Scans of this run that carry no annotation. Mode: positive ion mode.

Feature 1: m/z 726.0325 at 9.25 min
723.4038:999 447.2990:798 117.0931:698 505.3418:689 337.1098:659 175.1360:654 389.2574:597 621.4262:530 563.3849:527 724.4056:489 679.4693:440 186.1266:422 233.1788:402 724.4805:366 157.1075:340 157.1236:334 331.2123:249 313.2035:239 115.0773:229 667.3400:177 99.0815:168 448.3046:168 390.2610:165 564.3906:158 506.3415:158 561.3703:156 87.0463:153 680.4706:149 622.4312:149 215.1486:148 445.2874:123 338.1145:118 371.2491:116 244.1710:104 255.1595:103 503.3260:94

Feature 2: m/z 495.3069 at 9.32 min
495.3073:999 493.3865:27 492.3917:15 336.8121:15 270.3244:14 242.2859:13

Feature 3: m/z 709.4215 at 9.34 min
709.4221:999 365.1420:908 707.4075:643 366.1445:183 706.4760:103 651.3413:88 706.9771:83 707.4919:78 117.0920:72 653.3665:70 115.0777:64 157.1245:56 175.1361:54 367.1477:50 87.0456:43 108.0875:42 579.2852:41 233.1781:36 337.1106:35 577.2699:34 137.1073:27 679.4702:26 654.3593:26 652.3397:22 505.3484:20

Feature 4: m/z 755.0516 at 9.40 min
175.1360:999 505.3413:962 117.0922:903 447.2986:859 389.2563:796 563.3845:764 621.4282:698 184.0755:681 157.1045:628 233.1765:606 186.1264:484 679.4735:446 737.5062:442 157.1265:404 99.0816:400 313.2059:383 215.1475:363 753.5481:289 448.2981:287 331.2153:283 564.3846:271 445.2369:269 622.4287:257 506.3440:225 291.2238:213 115.0760:194 751.5311:193 680.4734:187 752.5431:186 429.2839:181 273.1909:170 753.5031:162 337.1070:161 503.3250:155 738.5154:146 390.2580:143

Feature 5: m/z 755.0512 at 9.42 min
117.0928:999 505.3398:871 389.2562:794 175.1357:793 447.2987:790 563.3844:572 233.1770:553 621.4283:551 679.4683:489 186.1264:478 737.5121:368 157.1052:361 99.0815:321 331.2124:296 157.1236:280 184.0766:274 622.4296:256 564.3847:256 313.2043:211 448.3026:205 738.5176:191 115.0768:190 680.4731:185 506.3446:170 753.4999:158 291.2224:155 244.1692:155 215.1472:146 503.3250:144 390.2596:138 81.0330:123 273.1927:119 255.1582:114 619.4095:111 177.1220:108 429.2866:107

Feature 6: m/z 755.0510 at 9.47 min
447.2994:999 117.0921:920 505.3413:860 389.2566:811 563.3808:699 175.1346:618 621.4266:605 186.1269:513 679.4683:490 115.0765:471 737.5131:453 233.1785:433 157.1052:380 331.2148:311 157.1236:268 99.0821:264 564.3859:259 680.4706:231 448.3013:225 506.3430:217 184.0751:213 313.2036:202 215.1488:182 622.4274:164 738.5151:163 445.2853:160 387.2405:160 503.3229:153 244.1695:147 371.2445:147 561.3699:129 429.2868:120 108.0872:118 291.2215:117 273.1917:107 753.5400:101

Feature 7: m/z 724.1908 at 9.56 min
117.0921:999 467.3131:898 720.9943:883 447.2943:781 505.3371:752 721.5063:712 621.4231:691 722.4875:656 175.1353:654 409.2761:639 496.3363:638 720.4929:575 157.1241:571 186.1267:526 438.2948:524 679.4657:503 467.8154:491 87.0439:473 233.1792:471 525.3643:447 554.3789:443 563.3854:440 351.2295:386 389.2527:379 115.0763:371 496.8377:352 583.3973:347 438.7990:331 108.0863:330 409.7779:310 157.1068:300 525.8580:300 232.1197:282 99.0821:265 680.4699:265 380.2478:258

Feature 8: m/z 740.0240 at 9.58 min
87.0459:999 737.5042:668 117.0915:627 200.1233:621 475.2930:586 389.2567:580 157.1239:537 621.4220:525 175.1357:502 563.3845:472 417.2542:464 505.3412:437 679.4640:396 720.0064:388 99.0805:386 203.1273:329 719.5013:329 115.0751:317 447.2972:306 341.1939:304 736.5029:276 184.0743:253 337.1033:249 680.4661:243 619.4001:235 738.5220:231 233.1786:223 399.2425:221 261.1746:219 564.3843:212 467.3127:206 591.3783:202 503.3213:198 737.4321:194 255.1622:184

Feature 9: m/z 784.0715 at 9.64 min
505.3404:999 447.2968:918 117.0927:899 563.3823:849 621.4249:812 389.2543:796 175.1351:691 184.0759:639 679.4670:619 186.1263:546 233.1774:533 737.5099:515 157.1065:405 157.1240:391 215.1482:274 564.3844:264 622.4284:257 680.4711:251 99.0820:244 448.3023:235 506.3436:225 331.2130:212 313.2014:209 115.0767:189 244.1681:180 371.2442:175 738.5117:175 87.0455:165 291.2203:160 503.3234:156 445.2812:145 390.2592:134 561.3695:123 273.1930:116 108.0873:112 81.0327:109

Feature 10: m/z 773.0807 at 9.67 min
117.0921:999 447.2976:893 505.3400:807 175.1355:789 563.3812:707 389.2546:642 621.4247:540 115.0766:499 679.4670:493 157.1233:436 233.1780:397 331.2144:296 737.5111:291 157.1075:289 99.0817:285 313.2023:258 186.1262:252 445.2815:211 387.2398:204 108.0872:201 771.5263:185 561.3641:182 371.2454:181 564.3842:180 506.3423:177 503.3237:169 448.2982:169 680.4672:157 429.2876:153 87.0455:153 622.4284:139 390.2585:134 677.4522:132 738.5137:128 215.1488:128 291.2200:123

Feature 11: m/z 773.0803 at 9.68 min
117.0923:999 447.2987:806 505.3405:804 175.1353:790 389.2551:730 679.4667:607 563.3824:604 621.4239:603 115.0769:593 233.1776:444 737.5120:406 331.2128:321 157.1238:320 157.1061:299 771.5279:290 313.2026:285 99.0817:270 186.1265:262 503.3242:262 506.3433:239 387.2402:197 448.3015:182 108.0873:170 619.4133:169 445.2823:165 87.0455:157 680.4706:154 738.5156:151 622.4294:151 561.3685:148 371.2440:140 81.0319:125 390.2576:123 564.3868:122 291.2191:118 677.4509:115

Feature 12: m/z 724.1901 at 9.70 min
467.3170:999 447.2988:893 117.0925:880 175.1341:808 389.2555:751 621.4191:707 563.3889:677 679.4684:675 409.2726:608 505.3446:605 438.2910:599 496.3358:576 438.7939:547 525.3555:533 99.0818:520 233.1791:477 467.8157:473 380.2513:452 351.2298:441 554.3821:437 337.1103:436 186.1281:432 680.4698:432 87.0444:425 721.5020:367 525.8629:364 496.8354:337 108.0860:317 313.2018:313 331.2083:274 342.2275:274 506.3545:274 448.2967:270 174.0755:265 524.8525:248 115.0784:232

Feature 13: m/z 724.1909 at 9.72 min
117.0925:999 621.4201:872 563.3808:823 505.3413:806 679.4739:800 467.3142:796 447.2971:747 438.2929:710 409.2703:677 389.2520:642 467.8173:626 525.3555:550 233.1780:527 525.8589:517 380.2502:498 175.1337:489 186.1258:454 438.7961:411 496.3376:404 157.1227:386 583.8963:367 313.2021:311 99.0826:294 371.2428:294 87.0439:285 554.3774:284 215.1490:263 351.2281:263 380.7538:259 554.8866:254 448.3069:247 721.5210:244 429.2851:238 487.3311:238 496.8361:238 722.5201:231

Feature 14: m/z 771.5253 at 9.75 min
771.5258:999 115.0767:128 505.3387:107 175.1353:100 117.0917:99 447.2987:99 389.2549:91 563.3809:76 737.5056:76 679.4684:63 87.0452:61 233.1784:59 621.4238:57 157.1237:57 99.0814:54 445.2808:48 200.1238:43 184.0757:43 203.1309:42 387.2405:41 475.2933:35 417.2466:32 313.2057:31 503.3257:30 229.1455:28 157.1063:26 561.3685:26 622.4247:24 359.2148:23 769.5729:22 311.1868:21 329.1970:21 97.0658:21 159.1395:20 331.2144:20 81.0331:20

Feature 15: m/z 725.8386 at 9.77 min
725.8396:999 679.4669:94 175.1357:85 438.2938:72 505.3370:71 117.0919:70 563.3879:64 380.2475:63 496.3347:62 447.2955:61 467.3155:58 409.2741:50 438.7955:49 525.3536:48 99.0809:47 525.8586:45 389.2581:42 186.1248:42 331.2108:37 467.8195:35 233.1763:35 621.4258:34 400.7673:31 409.7746:31 496.8382:31 583.3975:30 115.0778:30 371.2440:30 87.0450:28 506.3426:28 157.1234:28 313.2005:27 554.3871:26 554.8851:26 448.2961:25 622.4156:25

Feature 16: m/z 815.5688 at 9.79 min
815.5686:999 117.0933:69 447.2974:65 175.1350:64 563.3797:62 505.3378:55 621.4239:55 389.2540:54 186.1257:52 679.4659:51 737.5089:39 795.5496:37 233.1770:33 157.1041:27 634.5828:22 215.1477:21 622.4233:21 564.3878:19 184.0748:18 506.3448:18 115.0754:16 244.1680:15 680.4682:15 448.3007:15 157.1231:15 796.5541:14 371.2426:13 99.0812:13 313.1997:13 738.5168:13 81.0318:13 635.5864:12 331.2154:12 652.5891:11 355.0352:11 390.2584:10

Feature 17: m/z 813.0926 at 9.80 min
117.0921:999 175.1351:982 447.2975:845 505.3395:838 621.4272:814 389.2539:659 563.3840:657 186.1253:644 679.4682:644 737.5072:564 233.1776:524 157.1057:443 215.1476:409 795.5496:371 331.2158:347 157.1231:340 564.3849:314 506.3450:286 738.5106:267 634.5790:265 680.4750:254 313.2001:233 184.0741:215 796.5584:213 99.0815:206 448.3029:196 622.4280:188 244.1679:181 115.0768:172 87.0444:169 561.3644:164 101.0973:161 291.2181:158 371.2401:140 503.3189:139 206.1428:131

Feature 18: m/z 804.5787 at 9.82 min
117.0923:999 175.1349:859 447.2978:709 389.2545:615 621.4240:591 563.3799:565 505.3385:563 679.4644:546 233.1772:480 737.5087:373 115.0763:362 157.1236:360 186.1252:280 99.0816:268 157.1070:267 795.5526:232 331.2138:230 622.4269:227 313.2022:222 108.0871:199 680.4683:198 506.3430:193 738.5148:190 564.3845:176 371.2437:162 503.3237:152 448.3015:148 677.4526:131 390.2599:124 291.2180:123 87.0449:111 445.2798:110 429.2849:107 796.5551:107 561.3647:106 234.1824:106

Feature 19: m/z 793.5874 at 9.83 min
117.0920:999 108.0871:906 175.1350:900 157.1248:536 233.1763:403 115.0766:378 87.0451:373 137.1071:339 99.0818:287 166.1296:213 337.1059:133 291.2192:125 309.2307:115 367.2723:109 101.0987:102 176.1385:98 204.1564:98 215.1680:97 118.0942:95 173.1187:93 158.1277:87 425.3139:85 349.2606:74 195.1519:67 159.1408:67 184.0735:65 251.1896:65 79.0662:58 791.5739:58 231.1622:52 483.3524:49 234.1814:44 368.2729:43 97.0646:43 88.0478:41 100.0843:40

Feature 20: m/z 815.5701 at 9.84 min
815.5699:999 447.2974:66 505.3393:64 563.3804:62 621.4245:56 389.2542:54 117.0921:49 679.4670:48 737.5075:37 175.1346:33 186.1257:33 157.1053:31 795.5518:28 157.1231:24 622.4272:21 331.2144:21 233.1767:20 506.3418:18 564.3817:17 313.2019:17 680.4701:17 738.5110:16 215.1481:16 244.1674:15 99.0810:14 390.2590:13 115.0768:13 448.2996:13 796.5540:12 371.2422:12 503.3213:9 561.3663:9 619.4055:9 445.2790:9 273.1884:9 81.0325:8

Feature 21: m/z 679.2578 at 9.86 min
365.1393:999 337.1075:482 366.1432:214 338.1110:88 367.1440:22

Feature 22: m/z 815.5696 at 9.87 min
815.5698:999 447.2973:60 505.3387:59 563.3818:55 621.4243:55 389.2545:50 679.4659:48 117.0925:47 175.1349:37 737.5087:34 186.1264:33 795.5529:24 157.1062:24 233.1774:23 157.1230:21 564.3864:19 680.4712:19 115.0768:18 622.4259:18 99.0814:18 738.5164:16 506.3448:16 331.2125:15 448.3007:15 313.2031:15 215.1481:15 244.1698:11 390.2589:11 796.5557:11 619.4100:10 371.2439:10 503.3247:9 273.1900:9 387.2372:8 87.0450:8 445.2791:8

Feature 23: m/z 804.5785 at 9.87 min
175.1348:999 117.0924:978 447.2968:952 505.3393:831 389.2554:762 563.3817:748 621.4242:690 679.4677:652 233.1771:559 115.0766:470 157.1238:425 737.5088:422 795.5534:377 186.1261:355 157.1065:314 99.0815:309 331.2115:256 448.3008:245 445.2816:245 564.3838:243 313.2010:238 503.3231:232 622.4272:227 108.0873:222 680.4716:219 506.3434:184 619.4108:176 561.3648:175 738.5127:173 390.2574:168 371.2462:160 801.0480:154 387.2392:146 677.4490:142 796.5556:137 215.1621:136

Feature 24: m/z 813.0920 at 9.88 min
505.3397:999 563.3828:958 447.2970:879 175.1349:829 621.4218:804 117.0922:782 679.4664:753 389.2547:661 737.5080:616 186.1261:577 795.5505:435 233.1760:431 157.1058:401 157.1227:347 622.4280:343 115.0766:312 99.0816:282 738.5113:278 680.4712:267 313.1999:253 506.3430:252 448.3005:239 564.3851:227 215.1466:218 445.2818:208 796.5583:193 331.2114:192 87.0447:180 503.3232:169 561.3658:155 619.4094:155 677.4509:148 244.1678:145 371.2426:136 387.2379:130 273.1889:119

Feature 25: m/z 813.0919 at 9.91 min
447.2964:999 505.3388:996 621.4243:859 563.3799:842 117.0923:816 175.1343:789 389.2541:759 679.4655:752 233.1764:553 737.5072:545 795.5521:514 186.1257:480 157.1234:393 157.1059:355 115.0766:325 680.4673:312 331.2122:307 99.0812:300 564.3846:292 506.3430:278 215.1479:266 448.3002:264 622.4265:260 313.2018:259 738.5131:233 503.3244:191 796.5496:191 561.3693:180 390.2596:178 445.2826:169 244.1683:166 387.2389:154 619.4088:154 371.2442:148 291.2209:144 81.0321:130

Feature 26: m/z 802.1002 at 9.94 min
800.5455:999 117.0923:270 505.3402:207 447.2964:200 389.2548:193 621.4241:191 175.1347:190 563.3838:167 115.0763:164 679.4687:135 233.1776:129 737.5074:127 157.1237:120 157.1053:116 795.5479:90 99.0819:88 445.2825:74 313.2023:73 186.1256:72 331.2120:66 87.0452:62 506.3456:56 561.3652:53 387.2388:52 564.3801:51 291.2215:48 622.4250:48 680.4705:46 371.2431:45 619.4108:44 108.0869:43 677.4526:42 800.0362:41 448.3029:40 81.0325:39 735.4955:39

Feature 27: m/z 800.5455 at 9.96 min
800.5469:999 117.0920:156 175.1348:133 447.2966:105 621.4212:103 563.3831:102 389.2547:100 505.3376:100 115.0764:97 679.4649:85 87.0460:81 737.5103:79 795.5500:77 233.1767:73 331.2131:56 157.1238:48 680.4657:44 186.1270:42 200.1252:41 475.2902:37 738.5117:36 157.1038:35 564.3816:35 561.3700:35 313.2009:34 445.2807:34 622.4261:32 81.0322:31 448.2982:29 108.0882:27 533.3349:27 203.1278:27 371.2401:26 387.2390:25 99.0805:24 137.1079:23

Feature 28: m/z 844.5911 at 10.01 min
844.5895:999 447.2971:71 505.3384:69 621.4237:62 679.4655:61 563.3801:59 389.2536:59 117.0920:57 737.5062:47 175.1349:42 186.1255:40 215.1466:35 157.1231:33 795.5517:33 233.1764:28 331.2111:27 506.3427:24 157.1056:24 680.4740:24 622.4242:22 448.3002:21 564.3826:21 115.0764:19 738.5072:19 313.2003:17 841.9265:17 796.5516:17 99.0820:16 842.2604:15 842.6062:13 371.2448:13 561.3640:12 273.1944:12 503.3246:10 841.5833:10 206.1409:10

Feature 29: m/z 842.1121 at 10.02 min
621.4232:999 447.2977:931 563.3818:892 505.3402:887 175.1346:844 117.0914:830 679.4680:729 737.5062:715 389.2546:663 186.1264:556 157.1057:537 233.1758:512 157.1222:486 795.5486:477 99.0815:416 215.1487:396 680.4690:361 622.4245:322 331.2140:315 506.3406:310 448.3015:286 564.3829:280 738.5107:278 244.1669:255 115.0762:255 273.1883:231 796.5570:228 503.3220:222 313.2021:218 87.0458:206 291.2190:191 619.4060:163 371.2424:160 561.3652:160 390.2649:150 206.1419:144

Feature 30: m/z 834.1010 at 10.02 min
117.0918:999 175.1347:919 447.2959:798 505.3368:704 563.3802:696 621.4221:625 389.2548:619 233.1770:568 679.4644:562 157.1233:484 737.5081:460 115.0766:398 186.1260:341 795.5462:313 157.1050:308 99.0816:268 448.3018:250 331.2136:235 680.4654:228 506.3441:222 564.3834:211 622.4280:204 87.0449:187 313.2009:181 561.3639:176 503.3202:171 796.5543:169 390.2576:169 371.2421:164 619.4097:161 215.1665:161 108.0879:158 291.2201:157 215.1482:156 738.5134:149 176.1383:141

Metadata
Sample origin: Homo sapiens
Mass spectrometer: maXis
Preparation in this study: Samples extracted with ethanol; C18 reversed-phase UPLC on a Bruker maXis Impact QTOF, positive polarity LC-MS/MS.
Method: C18 RP-UPLC maXis Impact positive mode
Clinical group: healthy late preterm infant
Material: oral cavity swab
Tags: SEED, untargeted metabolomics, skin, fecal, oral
